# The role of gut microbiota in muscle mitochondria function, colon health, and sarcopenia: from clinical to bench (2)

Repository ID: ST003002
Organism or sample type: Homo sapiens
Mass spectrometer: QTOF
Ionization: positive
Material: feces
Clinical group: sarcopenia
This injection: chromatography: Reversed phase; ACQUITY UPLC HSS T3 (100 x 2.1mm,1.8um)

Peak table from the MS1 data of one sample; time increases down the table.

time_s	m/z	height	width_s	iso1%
295	367.209	1.1e3	6	-
296	373.173	9.9e2	3	-
296	355.163	5.4e2	2	-
296	301.155	3.2e2	2	-
297	308.221	4.4e2	3	-
297	647.339	5.9e2	5	-
298	422.289	1.3e3	4	28
298	755.418	1.3e3	2	37
298	232.094	1.1e3	7	-
298	701.409	5.1e2	2	-
298	136.076	3.7e2	6	-
298	255.243	5.3e2	3	-
299	348.252	5.2e2	8	-
299	364.248	4.5e2	5	-
300	362.157	6.5e2	3	-
300	187.064	3.9e2	14	-
300	262.981	3.2e2	12	-
300	102.969	3.0e2	8	-
300	337.162	2.8e2	7	-
301	334.237	7.3e2	4	-
301	623.341	8.9e2	13	-
301	295.152	4.6e2	48	-
302	291.195	3.6e2	7	-
302	369.223	2.9e2	3	-
302	432.275	4.4e2	2	-
302	281.135	3.8e2	5	-
303	193.122	3.7e2	9	-
303	239.163	4.2e2	13	-
304	225.148	6.9e2	20	-
304	321.169	4.4e2	17	-
304	297.168	3.6e2	5	-
304	221.115	3.2e2	6	-
304	309.167	2.7e2	6	-
304	233.048	5.9e2	2	-
304	213.148	4.9e2	54	-
304	99.044	2.9e2	7	-
305	309.205	9.1e2	34	-
305	269.137	3.2e2	4	-
305	391.295	9.1e2	3	-
305	195.138	7.9e2	31	-
305	113.060	4.9e2	19	-
305	381.189	4.3e2	13	-
305	293.136	3.8e2	7	-
305	338.967	3.2e2	15	-
306	434.290	6.0e2	5	-
306	235.131	5.7e2	47	-
306	253.142	5.0e2	32	-
306	589.317	4.3e2	3	-
306	127.075	3.6e2	6	-
307	196.097	1.1e3	3	-
307	381.311	7.9e2	3	-
307	95.049	3.0e2	4	-
307	269.174	2.6e2	2	-
307	375.189	1.2e3	4	-
307	339.178	3.4e2	11	-
308	547.327	5.7e2	3	-
308	487.204	4.7e2	7	-
308	251.126	3.9e2	14	-
308	426.275	3.2e2	3	-
308	465.222	3.1e2	2	-
308	391.184	6.3e2	5	-
308	345.052	4.8e2	3	-
309	306.092	1.2e3	3	-
309	162.031	1.2e3	3	-
309	98.070	7.5e2	3	-
309	114.065	6.4e2	3	-
309	242.129	4.2e2	3	-
310	349.175	8.2e2	4	-
310	237.156	5.9e2	2	-
310	259.098	4.9e2	2	-
310	369.201	4.4e2	5	-
310	445.194	3.4e2	2	-
310	423.212	3.3e2	2	-
310	829.389	5.9e2	4	-
310	452.336	4.6e2	7	-
310	104.993	3.5e2	29	-
311	381.187	3.2e2	14	-
311	345.096	7.7e2	4	-
311	136.076	5.1e2	3	-
311	609.362	5.0e2	3	-
311	127.076	3.1e2	3	-
311	269.175	2.8e2	6	-
312	99.044	3.3e2	8	-
312	265.141	5.8e2	44	-
312	710.389	4.5e2	4	-
313	750.377	4.7e2	2	-
313	333.182	5.7e2	2	-
313	348.253	5.2e2	4	-
313	465.223	3.7e2	2	-
314	211.169	4.4e2	34	-
314	193.122	2.9e2	4	-
314	293.136	3.1e2	6	-
314	221.116	3.0e2	3	-
315	383.203	4.0e2	17	-
315	281.174	4.9e2	75	-
315	267.158	4.9e2	73	-
315	363.177	3.2e2	11	-
316	350.269	1.4e3	3	-
316	529.240	1.1e3	3	-
316	365.193	7.9e2	79	-
316	347.183	5.9e2	72	-
316	309.167	3.8e2	10	-
316	289.180	3.3e2	3	-
316	187.064	3.0e2	5	-
316	329.102	7.5e2	3	-
316	445.194	6.3e2	2	-
316	124.076	6.2e2	2	-
316	200.164	6.1e2	13	-
316	251.163	6.0e2	44	-
316	315.168	5.8e2	3	-
316	423.210	3.9e2	2	-
317	351.190	4.4e2	4	-
317	309.087	3.6e2	3	-
317	408.276	3.3e2	2	-
318	377.126	6.9e2	4	-
318	446.289	5.0e2	6	-
318	477.404	4.5e2	4	-
318	431.134	9.3e2	3	-
318	102.969	2.9e2	5	-
318	165.009	2.9e2	2	-
319	237.158	7.8e2	3	-
319	206.037	3.8e2	2	-
319	397.183	3.3e2	3	-
319	775.365	1.0e3	3	51
319	262.981	4.0e2	15	-
319	377.280	3.9e2	4	-
319	136.076	3.3e2	2	-
320	232.094	6.3e2	3	-
320	375.192	3.0e2	2	-
320	405.178	6.5e2	2	-
321	189.023	1.1e3	3	-
321	271.025	6.0e2	3	-
321	181.123	2.8e2	4	-
321	347.011	4.7e2	3	-
322	222.147	4.1e2	12	-
322	627.337	3.0e2	2	-
322	360.238	5.6e2	72	-
322	85.065	3.1e2	6	-
323	547.326	6.4e2	6	56
323	571.323	5.5e2	3	-
324	292.227	8.1e2	3	-
324	375.107	7.7e2	3	-
324	99.980	3.7e2	20	-
324	381.193	3.4e2	2	-
324	127.076	3.4e2	20	-
324	130.159	5.0e2	9	-
324	193.122	3.3e2	16	-
325	216.195	6.2e2	3	-
325	350.268	5.5e2	6	-
325	307.189	7.2e2	73	-
326	327.216	2.8e2	7	-
326	279.157	5.7e2	69	-
326	102.969	2.4e2	5	-
327	551.353	1.1e3	7	-
327	283.118	4.0e2	2	-
327	305.099	3.7e2	3	-
327	401.207	4.5e2	3	-
328	124.076	3.3e2	2	-
328	207.159	3.2e2	4	-
328	309.167	3.0e2	7	-
328	263.162	2.6e2	3	-
329	337.162	3.0e2	10	-
329	579.352	1.1e3	10	37
329	82.998	3.8e2	9	-
330	267.195	7.5e2	63	-
330	237.148	6.6e2	13	-
330	342.227	5.3e2	74	-
330	334.295	5.1e2	4	-
330	369.224	3.0e2	3	-
330	451.101	4.2e2	2	-
331	193.973	2.8e2	4	-
331	411.199	9.8e2	4	-
331	305.173	6.1e2	22	-
331	389.215	4.1e2	3	-
331	79.055	2.9e2	3	-
332	255.159	4.1e2	37	-
333	383.203	4.1e2	39	-
333	187.064	3.6e2	13	-
333	363.178	3.5e2	10	-
333	495.233	3.1e2	2	-
333	395.290	7.2e2	5	-
335	247.169	3.2e2	7	-
335	278.175	1.5e3	3	-
335	251.125	1.2e3	3	-
335	379.295	1.1e3	3	-
336	276.159	6.9e2	3	-
336	390.227	5.2e2	3	-
337	337.212	1.2e3	3	-
337	305.184	1.0e3	2	-
337	359.194	6.5e2	3	-
337	94.041	4.6e2	87	-
337	241.104	3.6e2	3	-
337	210.112	3.4e2	3	-
337	742.331	4.3e2	2	-
339	369.224	1.2e3	3	-
339	262.981	4.9e2	50	-
339	311.221	4.7e2	3	-
339	293.211	4.1e2	10	-
339	111.000	3.7e2	3	-
339	407.136	1.1e3	12	31
339	130.024	8.2e2	4	-
339	718.334	2.9e2	2	-
339	309.167	2.7e2	4	-
340	350.269	5.0e2	5	-
340	443.238	2.9e2	4	-
340	422.310	2.8e2	3	-
340	269.175	2.6e2	4	-
341	396.326	7.7e2	4	-
341	502.253	3.1e2	6	-
341	292.226	3.1e2	2	-
341	255.159	2.9e2	4	-
341	283.118	2.7e2	2	-
343	480.212	3.8e2	2	-
344	504.210	4.0e2	2	-
344	383.326	1.3e3	3	-
344	277.142	3.4e2	2	-
345	204.098	1.1e3	3	-
345	220.094	4.7e2	2	-
345	369.201	5.3e2	3	-
346	225.185	4.2e2	25	-
346	239.164	5.7e2	48	-
347	361.285	1.0e3	3	-
347	227.164	8.9e2	30	-
347	240.987	2.9e2	4	-
348	317.150	5.3e2	3	-
348	474.320	4.7e2	4	-
348	82.998	3.1e2	7	-
348	209.154	7.3e2	53	-
348	309.167	2.9e2	5	-
349	477.405	6.9e2	3	-
350	382.154	1.4e3	3	-
350	221.154	2.5e2	5	-
351	478.351	6.0e2	4	-
351	275.175	3.4e2	2	-
351	225.148	3.0e2	10	-
351	393.224	2.5e2	4	-
351	508.289	6.9e2	2	-
352	378.248	4.1e2	51	-
352	107.070	3.0e2	8	-
352	721.351	2.9e2	2	-
352	99.980	2.9e2	9	-
352	155.107	3.8e2	6	-
352	186.119	3.4e2	7	-
352	625.358	3.3e2	9	-
352	363.177	3.3e2	7	-
353	249.146	5.7e2	59	-
353	109.101	3.3e2	5	-
353	547.360	2.7e2	6	-
353	95.085	5.8e2	82	-
353	300.217	4.8e2	53	-
353	369.200	4.2e2	6	-
353	237.148	3.1e2	20	-
354	213.148	5.8e2	10	-
354	283.190	5.0e2	104	-
354	354.263	5.3e2	3	-
354	313.238	3.1e2	3	-
355	265.179	1.2e3	44	-
355	425.231	3.7e2	2	-
356	82.999	3.0e2	5	-
357	633.323	9.1e2	4	46
358	501.247	8.4e2	3	-
358	541.239	7.0e2	2	-
358	441.226	6.1e2	3	-
358	461.251	2.3e2	4	-
359	325.199	8.0e2	6	-
359	249.185	4.6e2	4	-
359	437.250	3.0e2	2	-
360	309.167	2.7e2	4	-
360	263.162	5.5e2	39	-
360	331.165	5.2e2	2	-
361	236.162	3.7e2	7	-
361	130.159	2.5e2	6	-
361	305.172	7.0e2	36	-
361	361.175	5.3e2	2	-
361	253.180	3.6e2	12	-
361	529.889	3.3e2	27	-
362	214.180	6.0e2	9	-
362	416.352	4.1e2	3	-
362	240.988	3.3e2	3	-
362	187.064	3.3e2	7	-
362	235.131	3.2e2	6	-
362	82.998	3.0e2	9	-
362	374.269	3.0e2	2	-
363	397.228	5.7e2	2	-
363	338.967	4.4e2	49	-
363	104.993	4.3e2	50	-
363	107.967	3.3e2	3	-
364	297.158	8.3e2	3	-
364	363.190	6.8e2	3	-
365	419.325	5.8e2	4	-
365	354.263	3.8e2	3	-
365	279.232	2.8e2	3	-
365	443.242	1.5e3	3	-
365	472.243	1.1e3	3	-
365	359.112	9.2e2	3	-
365	943.477	8.2e2	2	-
365	483.234	5.6e2	3	-
365	885.475	5.2e2	2	-
365	283.117	4.0e2	2	-
366	357.347	4.2e2	2	-
366	186.119	3.1e2	12	-
366	221.153	3.7e2	9	-
366	716.320	2.9e2	2	-
367	381.310	7.9e2	5	-
367	247.169	4.2e2	25	-
367	383.203	3.2e2	7	-
367	395.242	2.6e2	2	-
368	342.227	3.3e2	5	-
368	241.179	4.3e2	28	-
369	363.190	9.1e2	3	-
369	481.086	5.1e2	3	-
369	385.343	4.1e2	3	-
369	225.185	3.2e2	5	-
369	302.174	4.7e2	2	-
370	107.070	2.9e2	3	-
370	247.086	5.7e2	2	-
371	349.198	6.1e2	116	-
371	341.194	3.4e2	25	-
372	301.155	5.8e2	5	-
373	306.085	3.8e2	2	-
373	287.134	3.4e2	2	-
374	222.170	9.4e2	6	-
374	89.060	8.4e2	7	-
374	385.114	3.7e2	3	-
374	145.123	5.2e2	7	-
375	483.234	9.7e2	4	26
375	322.141	6.2e2	2	-
375	478.279	5.5e2	3	-
375	499.209	4.4e2	2	-
375	517.312	3.8e2	6	-
376	302.175	1.2e3	3	-
376	300.159	9.8e2	3	-
376	318.227	5.2e2	52	-
376	81.070	3.8e2	2	-
377	237.184	4.1e2	2	-
377	347.182	3.9e2	26	-
381	187.064	2.9e2	7	-
382	338.967	5.2e2	46	-
382	227.164	3.6e2	6	-
382	221.153	2.8e2	14	-
382	555.222	4.1e2	2	-
382	82.998	2.6e2	2	-
383	256.264	4.5e2	5	-
385	209.154	3.4e2	26	-
385	229.139	2.8e2	2	-
387	406.352	1.3e3	4	-
387	181.123	4.0e2	3	-
387	319.190	3.7e2	16	-
387	318.227	3.2e2	15	-
388	293.172	2.5e2	7	-
389	290.269	4.5e2	4	-
389	262.981	5.3e2	48	-
390	591.316	9.2e2	4	-
390	227.164	2.8e2	6	-
390	223.169	6.3e2	41	-
390	325.199	3.2e2	8	-
390	229.140	3.2e2	8	-
392	267.196	4.3e2	32	-
392	360.237	3.8e2	23	-
392	281.173	3.7e2	6	-
393	263.162	5.0e2	46	-
393	352.113	5.0e2	3	-
393	302.215	6.5e2	4	-
394	272.259	2.7e2	2	-
394	240.987	3.2e2	6	-
394	239.163	3.0e2	5	-
395	295.227	1.4e3	91	-
395	240.232	6.3e2	3	-
395	465.282	4.5e2	31	-
395	420.228	7.3e2	4	-
395	461.409	3.8e2	3	-
395	365.276	3.7e2	2	-
396	313.238	6.3e2	15	-
396	596.350	4.3e2	10	-
397	81.070	5.6e2	18	-
397	296.230	2.8e2	15	-
397	353.230	1.3e3	15	-
397	95.086	8.1e2	16	-
398	193.159	8.9e2	7	-
398	423.321	8.4e2	3	-
398	445.302	6.1e2	2	-
398	377.230	5.7e2	3	-
398	211.169	8.4e2	10	-
398	422.099	8.1e2	3	-
398	109.101	5.7e2	15	-
398	406.332	5.2e2	2	-
399	175.148	7.7e2	9	-
399	467.297	2.8e2	3	-
400	241.179	5.7e2	41	-
400	254.247	3.8e2	3	-
400	535.323	3.0e2	4	-
401	272.259	7.0e2	3	-
401	158.154	8.6e2	3	-
401	456.367	6.2e2	3	-
401	403.320	2.9e2	2	-
401	533.307	2.9e2	6	-
402	367.208	3.5e2	5	-
402	517.312	3.5e2	29	-
403	347.183	2.9e2	3	-
403	281.174	2.8e2	3	-
